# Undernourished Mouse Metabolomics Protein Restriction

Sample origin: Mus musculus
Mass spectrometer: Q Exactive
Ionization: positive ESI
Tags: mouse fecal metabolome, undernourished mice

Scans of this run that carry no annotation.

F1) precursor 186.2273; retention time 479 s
186.2271	100;
163.9699	4;
134.9663	5;
130.1627	19;
119.9788	18;
118.9710	21;
117.9830	3;
117.9629	5;
116.9749	3;
116.9549	8;
115.9574	7;
100.9698	4;
76.9352	4;
75.9374	2;
74.0986	4;
60.9400	4;
59.9424	2;
57.0718	9

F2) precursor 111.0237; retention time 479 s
97.0124	54;
93.0475	17;
88.0068	100;
87.0067	8;
83.0628	7;
70.0672	44

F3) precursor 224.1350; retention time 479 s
224.1346	97;
200.9780	10;
165.0595	37;
159.9738	72;
155.9791	11;
141.9628	61;
131.9780	26;
121.0683	23;
119.0528	8;
113.9670	100;
97.9716	25;
93.0727	69;
91.0569	18;
79.0565	25;
72.9393	28;
60.0827	10;
58.0671	15;
56.9441	21

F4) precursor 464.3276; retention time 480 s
464.3268	100;
446.3150	47;
390.2886	10;
310.3194	69;
292.3082	90;
155.0147	10;
149.1006	17;
109.1044	9;
98.9872	14;
95.0882	20;
84.0832	27;
83.0879	10;
81.0722	18;
70.0673	10;
69.0719	14;
67.0563	18;
56.0514	8;
55.0561	18

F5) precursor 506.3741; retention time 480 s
506.3748	98;
454.9297	4;
361.2471	4;
310.1301	4;
300.3451	4;
240.1070	9;
184.0788	27;
181.0312	16;
150.9642	4;
125.0034	53;
104.1101	100;
98.9869	9;
88.8627	3;
86.0989	84;
71.0751	12;
60.0827	15

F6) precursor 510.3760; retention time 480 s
510.3691	25;
411.3738	18;
331.2950	13;
313.2829	78;
239.2441	20;
184.0788	65;
149.1005	100;
125.0035	27;
109.1042	14;
104.1100	82;
95.0884	21;
86.0989	43;
85.1036	11;
83.0878	11;
81.0723	14;
71.0876	27;
60.0827	15;
57.0718	42

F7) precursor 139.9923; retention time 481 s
123.0953	7;
122.0750	11;
116.9753	100;
111.9285	6;
99.0583	8;
98.0741	50;
90.0473	6;
83.0629	25;
72.0827	9;
71.0625	12;
70.0673	19;
69.0719	11;
58.0671	91;
58.0307	20;
57.9367	30;
57.0467	10;
55.0308	7

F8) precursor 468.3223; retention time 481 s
460.4188	7;
407.2697	7;
368.6854	7;
327.2982	100;
296.3021	18;
177.1063	8;
155.0154	11;
152.9629	6;
109.1048	8;
95.0882	13;
85.1036	18;
83.0880	8;
81.0721	9;
71.0876	20;
69.0722	7;
62.0647	6;
62.0621	32;
57.0717	30

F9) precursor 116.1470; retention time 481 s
116.1468	100;
100.1149	2;
98.0993	13;
81.0722	2;
74.0986	44;
72.0829	4;
70.0672	3;
60.9660	1;
60.0462	1;
58.0670	1;
56.0514	1;
55.0561	1

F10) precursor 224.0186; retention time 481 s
200.9783	9;
177.9612	6;
165.0593	30;
159.9738	66;
155.9793	9;
141.9628	54;
131.9782	19;
121.0684	20;
113.9671	100;
97.9716	21;
93.0726	59;
91.0569	14;
90.9503	6;
79.0565	22;
72.9392	24;
60.0827	8;
58.0671	12;
56.9441	21

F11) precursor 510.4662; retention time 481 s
492.3601	7;
331.2941	11;
313.2828	50;
239.2439	12;
184.0788	89;
149.1006	32;
125.0036	24;
109.1044	8;
104.1101	100;
97.1040	6;
95.0883	15;
86.0990	48;
85.1038	11;
83.0880	11;
81.0723	13;
71.0876	22;
60.0828	16;
57.0718	29

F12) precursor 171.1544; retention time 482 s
171.1541	100;
165.8678	3;
90.9587	3;
89.0735	94;
83.0880	33;
72.0465	98;
69.8798	2;
55.0562	18;
53.9665	2

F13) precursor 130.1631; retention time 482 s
130.1629	100;
113.9670	5;
96.0121	2;
88.1147	42;
87.0066	30;
84.0833	1;
78.0010	7;
76.9628	1;
74.0985	9;
74.0257	2;
57.0718	9;
50.9477	1

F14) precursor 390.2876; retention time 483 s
390.2870	92;
372.2750	16;
344.2790	6;
205.1280	8;
177.0958	6;
166.0988	5;
165.0958	100;
164.0879	32;
149.1005	3;
138.0714	5;
137.1001	11;
137.0638	12;
136.0922	12;
136.0561	4;
135.0842	4;
121.0685	11;
109.1043	6;
107.0888	4

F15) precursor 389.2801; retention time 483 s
389.2786	21;
371.2679	21;
353.2566	8;
343.2740	9;
205.1279	17;
203.1127	15;
191.1126	12;
177.0961	19;
165.0958	100;
149.1003	17;
137.0997	10;
109.1042	8;
107.0885	10;
95.0880	11;
93.0727	13;
69.0719	16;
67.0563	10;
55.0562	11

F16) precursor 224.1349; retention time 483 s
224.1345	89;
200.9777	10;
165.0594	36;
159.9739	64;
155.9791	10;
141.9628	57;
131.9780	19;
121.0683	21;
119.0526	9;
113.9671	100;
97.9716	26;
93.0726	62;
91.0569	16;
90.9501	6;
79.0565	22;
72.9393	25;
58.0670	9;
56.9441	23

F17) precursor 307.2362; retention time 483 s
275.2084	38;
219.1808	100;
145.1057	12;
133.1051	13;
131.0897	20;
121.1047	15;
119.0888	23;
109.1045	12;
107.0887	17;
105.0731	28;
95.0883	23;
93.0726	33;
91.0568	31;
81.0723	47;
79.0565	27;
67.0562	25;
57.0354	34;
55.0560	18

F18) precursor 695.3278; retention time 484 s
695.3275	100;
605.2912	26;
563.2769	20;
504.2648	9;
503.2578	11;
484.0662	8;
445.2501	12;
431.2343	13;
427.6590	9;
91.1197	6;
57.0490	5

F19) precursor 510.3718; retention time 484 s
510.3683	35;
492.3639	9;
429.3872	7;
411.3734	10;
313.2828	18;
184.0788	77;
151.0798	21;
149.1004	100;
125.0038	27;
121.1044	7;
104.1101	87;
95.0882	12;
86.0989	42;
81.0722	10;
71.0876	13;
67.0563	7;
60.0827	12;
57.0717	11

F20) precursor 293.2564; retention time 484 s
293.2546	33;
261.2284	12;
243.2165	9;
219.2617	8;
151.1159	9;
145.1052	7;
137.1365	8;
131.0892	10;
123.1204	23;
121.1044	12;
109.1045	34;
95.0883	94;
95.0522	9;
91.0567	8;
81.0722	98;
79.0566	12;
67.0563	100;
55.0561	11

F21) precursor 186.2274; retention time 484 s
186.2271	100;
163.9694	4;
162.9728	4;
134.9660	5;
132.9607	2;
130.1630	16;
119.9787	15;
118.9711	14;
117.9631	3;
116.9753	3;
116.9552	5;
115.9573	4;
100.9700	4;
75.9378	2;
74.0985	4;
60.9400	2;
59.9424	3;
57.0717	7

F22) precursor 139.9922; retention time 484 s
126.9508	7;
123.0953	10;
117.8593	6;
116.9753	90;
98.0865	7;
83.0629	30;
72.0829	5;
70.0672	19;
69.0721	10;
68.9149	5;
64.0819	6;
58.0670	100;
57.9367	19;
55.0311	8

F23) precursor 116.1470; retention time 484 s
116.1468	100;
100.1149	2;
98.0993	15;
82.0610	1;
81.0721	2;
80.9407	1;
74.0986	47;
72.0829	3;
71.0876	1;
70.0671	3;
62.0894	1;
60.0462	1;
57.0718	2;
55.0560	1

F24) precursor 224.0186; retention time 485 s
200.9783	13;
177.9619	7;
165.0593	33;
159.9738	68;
155.9792	13;
141.9628	59;
131.9782	20;
121.0685	22;
113.9670	100;
97.9716	26;
93.0726	69;
91.0569	20;
90.9501	8;
79.0565	18;
72.9393	25;
60.0827	8;
58.0670	12;
56.9442	26

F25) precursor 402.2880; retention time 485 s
402.2874	73;
384.2747	7;
191.1120	17;
183.8843	4;
175.0801	4;
164.0885	4;
152.0874	8;
151.0799	100;
150.0717	20;
123.0841	15;
122.0762	10;
107.0523	3;
95.0881	11;
81.0721	4;
69.0719	4

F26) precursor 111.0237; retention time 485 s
97.0123	44;
93.0473	22;
88.0068	100;
70.0672	81

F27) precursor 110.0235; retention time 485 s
96.0119	7;
87.0066	100;
78.0010	18;
72.9391	2;
61.9829	2

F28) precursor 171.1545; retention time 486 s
171.1542	100;
112.8484	2;
112.1070	3;
89.0735	83;
83.0879	29;
72.0465	91;
60.0819	2;
55.0560	17;
50.9004	2

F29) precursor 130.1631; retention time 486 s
130.1629	100;
113.9671	9;
96.0123	2;
88.1147	42;
87.0066	38;
86.0991	1;
84.0835	2;
78.0011	9;
74.0985	11;
74.0257	2;
63.0055	1;
57.0718	11

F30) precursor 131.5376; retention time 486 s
116.9753	3;
115.9674	14;
100.0168	3;
97.0124	41;
89.1181	4;
88.0068	83;
87.0062	3;
86.0989	100;
79.0012	6;
72.0829	3;
69.0720	4

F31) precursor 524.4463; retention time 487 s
461.3761	6;
443.3648	71;
442.2354	5;
315.3795	5;
205.1290	9;
177.0962	11;
165.0957	100;
163.1164	7;
149.1004	11;
137.0996	5;
123.1204	6;
119.0883	6;
109.1043	9;
107.0888	6;
95.0881	19;
81.0722	15;
69.0720	16;
67.0563	7

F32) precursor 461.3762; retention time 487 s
443.3646	16;
425.3535	7;
205.1284	9;
191.1123	5;
177.0960	5;
165.0959	100;
163.1166	6;
149.1004	13;
137.1004	6;
123.1204	5;
119.0890	4;
109.1044	11;
95.0884	13;
83.0879	5;
81.0723	19;
69.0720	8;
67.0564	6;
55.0561	5

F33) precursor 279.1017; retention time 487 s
279.1014	100;
219.0632	35;
201.0523	25;
192.8155	2;
173.0566	5;
149.0277	43;
148.9852	2;
95.0883	3;
81.0721	4;
67.0562	5;
57.0718	3

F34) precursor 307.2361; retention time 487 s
275.2087	91;
219.1802	48;
203.1330	33;
149.1005	63;
133.1052	39;
125.0998	54;
119.0893	32;
107.0887	74;
107.0525	37;
105.0730	53;
97.1041	38;
95.0883	37;
93.0726	76;
91.0570	54;
81.0722	65;
79.0566	100;
67.0563	56;
55.0561	81

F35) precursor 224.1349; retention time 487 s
224.1347	90;
200.9784	15;
177.9619	8;
165.0595	37;
159.9739	59;
155.9791	14;
141.9627	48;
131.9782	20;
121.0683	24;
113.9670	100;
97.9716	23;
93.0726	55;
91.0568	16;
79.0565	15;
72.9393	24;
60.0827	9;
58.0670	14;
56.9442	18

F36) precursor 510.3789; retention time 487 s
331.2955	19;
313.2827	100;
257.2545	6;
239.2437	25;
165.0958	12;
149.1003	30;
123.1207	7;
109.1044	17;
97.1039	8;
95.0883	30;
85.1037	25;
83.0881	16;
81.0722	22;
71.0876	37;
69.0720	8;
67.0563	13;
57.0718	56;
55.0562	8

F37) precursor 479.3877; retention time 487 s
443.3636	20;
425.3520	5;
205.1276	14;
191.1125	7;
177.0965	8;
165.0959	100;
163.1166	7;
149.1010	13;
137.0999	9;
123.1204	8;
109.1045	13;
107.0887	5;
95.0882	14;
83.0881	5;
81.0723	22;
69.0718	6;
67.0562	5;
55.0561	6

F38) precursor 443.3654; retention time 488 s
443.3623	15;
425.3521	5;
205.1279	9;
191.1118	6;
177.0963	8;
165.0958	100;
163.1165	10;
149.1003	14;
137.1001	10;
109.1044	12;
107.0885	5;
95.0884	16;
83.0879	5;
81.0722	19;
79.0564	4;
69.0720	9;
67.0563	11;
55.0561	8

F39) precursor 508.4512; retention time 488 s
427.3705	28;
345.2868	7;
165.0958	100;
149.1006	54;
109.1045	8;
95.0879	5;
81.0723	6

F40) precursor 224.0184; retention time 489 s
200.9786	16;
177.9617	7;
165.0595	35;
159.9738	55;
155.9794	13;
141.9627	54;
131.9780	21;
121.0683	23;
119.0526	7;
113.9671	100;
97.9718	21;
93.0727	68;
91.0568	17;
90.9506	5;
79.0564	26;
72.9393	24;
58.0671	15;
56.9442	22

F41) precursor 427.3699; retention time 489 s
427.3663	9;
262.0648	3;
235.0965	3;
205.1287	7;
165.0958	100;
151.0797	3;
149.1005	12;
137.0999	10;
122.0761	2;
118.9304	3;
109.1043	6;
95.0884	7;
93.8991	2;
81.0722	7;
75.0584	2;
69.0718	4;
67.0561	3

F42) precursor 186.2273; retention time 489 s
186.2271	100;
162.9725	2;
134.9662	2;
133.9682	2;
130.1628	13;
130.1265	2;
119.9789	14;
118.9711	13;
117.9629	3;
116.9752	3;
116.9550	6;
115.9577	5;
107.1238	2;
100.9702	3;
74.0985	4;
59.9424	2;
58.9446	2;
57.0718	9

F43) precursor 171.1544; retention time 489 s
171.1542	99;
147.9489	3;
89.0735	94;
83.0881	27;
72.0465	100;
55.0561	23

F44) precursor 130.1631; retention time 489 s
130.1629	100;
114.1336	1;
113.9671	6;
96.0123	3;
88.1147	39;
87.0066	36;
86.0987	2;
86.0087	2;
84.0833	2;
78.0011	9;
74.0986	12;
74.0257	3;
70.0674	1;
57.0717	10;
55.9705	1

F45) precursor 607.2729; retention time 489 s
607.2727	100;
579.2728	3;
547.2476	11;
519.2555	14;
475.2246	4;
474.2162	5;
446.2216	5;
445.2131	4;
433.2169	3;
431.1986	5;
419.2363	4;
377.3106	2;
190.9915	3;
122.9726	2;
89.9326	3

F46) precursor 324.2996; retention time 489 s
324.3003	18;
307.2706	3;
306.2892	3;
264.2765	2;
176.9820	3;
119.0889	3;
109.1044	6;
95.0882	11;
93.0726	3;
91.0569	3;
83.0879	3;
81.0723	13;
79.0566	4;
71.9670	2;
69.0719	4;
67.0564	12;
62.0620	100;
55.0561	5

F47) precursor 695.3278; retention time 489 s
695.3277	41;
563.2816	100;
504.2661	7;
503.2595	4;
489.2434	5;
459.2664	4;
445.2523	10;
431.2360	10;
430.2285	5;
319.8786	2;
306.7180	2;
278.9659	2;
73.0048	2

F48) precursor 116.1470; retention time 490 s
116.1468	100;
100.1149	1;
98.0994	15;
98.0742	1;
81.0723	2;
74.0986	44;
72.0829	3;
72.0465	1;
71.0876	2;
70.0672	3;
60.0462	1;
57.0718	2

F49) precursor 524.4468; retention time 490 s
443.3660	72;
425.3554	15;
387.3038	8;
205.1286	8;
191.1114	6;
184.0788	32;
177.0960	7;
165.0959	100;
149.1008	12;
137.1362	5;
109.1045	7;
97.1039	6;
95.0883	8;
86.0989	9;
83.0878	9;
81.0723	19;
67.0562	6;
55.0560	6

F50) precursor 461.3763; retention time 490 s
443.3635	11;
425.3496	4;
205.1281	11;
191.1120	3;
177.0965	5;
165.0959	100;
163.1162	7;
149.1006	10;
137.1006	5;
123.1204	5;
119.0891	3;
109.1044	11;
95.0881	12;
83.0879	6;
81.0724	17;
69.0720	6;
67.0563	7;
55.0561	5

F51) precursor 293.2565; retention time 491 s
293.2569	16;
261.2290	7;
243.2177	10;
173.1378	9;
147.1210	7;
137.1363	12;
123.1202	16;
121.1046	9;
109.1045	28;
107.0886	9;
95.0884	89;
93.0726	16;
91.0570	7;
81.0722	96;
79.0566	15;
69.0721	10;
67.0563	100;
55.0561	10

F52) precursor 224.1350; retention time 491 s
224.1347	97;
200.9788	13;
165.0595	35;
159.9740	76;
155.9792	10;
141.9628	66;
131.9782	26;
121.0683	19;
113.9671	100;
97.9717	24;
93.0727	70;
91.0569	18;
90.9504	7;
79.0566	20;
72.9392	26;
60.0827	13;
58.0671	15;
56.9442	27

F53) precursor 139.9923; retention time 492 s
135.9256	6;
123.0952	9;
120.1622	5;
116.9754	82;
83.0630	32;
79.0683	5;
74.9539	5;
74.0987	6;
72.0829	10;
70.0673	18;
69.0719	10;
66.9098	5;
58.0671	100;
57.9367	18;
55.0309	8

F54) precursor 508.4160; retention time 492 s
445.3442	100;
427.3309	30;
207.1088	9;
203.1127	11;
193.0912	9;
167.0752	91;
165.0955	13;
165.0594	9;
151.0799	32;
149.1006	10;
137.0636	12;
119.0894	9;
109.1042	21;
95.0884	38;
81.0724	32;
69.0720	14;
67.0563	12;
55.0561	11

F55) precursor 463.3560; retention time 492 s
463.3545	9;
445.3420	53;
427.3346	23;
207.1071	9;
189.0966	18;
167.0752	100;
165.0957	29;
165.0595	8;
151.0798	42;
137.1366	8;
137.0636	8;
123.1206	9;
109.1045	19;
95.0884	24;
81.0722	26;
69.0719	15;
67.0563	8;
55.0561	9

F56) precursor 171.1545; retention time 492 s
171.1542	100;
89.0735	88;
83.0878	25;
72.0465	96;
68.9743	3;
55.0561	17

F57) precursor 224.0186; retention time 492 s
200.9779	12;
177.9616	9;
165.0594	32;
159.9738	65;
155.9795	15;
141.9628	53;
131.9781	17;
121.0683	17;
119.0527	6;
113.9671	100;
97.9717	26;
93.0726	63;
91.0568	15;
79.0566	19;
72.9393	27;
60.0826	6;
58.0671	15;
56.9441	24

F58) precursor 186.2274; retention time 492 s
186.2271	100;
163.9695	4;
163.1712	2;
154.0322	2;
134.9661	3;
130.1630	21;
121.9700	2;
119.9788	16;
118.9707	11;
117.9721	2;
117.9631	3;
116.9552	6;
115.9575	3;
100.9700	2;
81.9971	2;
74.0985	6;
59.9422	3;
57.0718	8

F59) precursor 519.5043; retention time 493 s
519.5035	100;
446.4114	16;
430.0456	5;
380.3635	8;
354.0951	4;
264.2205	4;
138.8831	4;
135.9041	4;
123.1204	52;
95.0881	7;
84.0831	13;
83.0880	4;
81.0723	42;
79.0566	6;
69.0720	10;
67.0562	7;
57.0718	6;
55.0560	5

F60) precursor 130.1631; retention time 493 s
130.1629	100;
113.9671	7;
105.9037	1;
96.0120	2;
88.1147	40;
87.0066	30;
86.0988	1;
84.0833	2;
78.0009	8;
74.0985	10;
74.0257	2;
73.0740	1;
70.0673	1;
57.0718	9
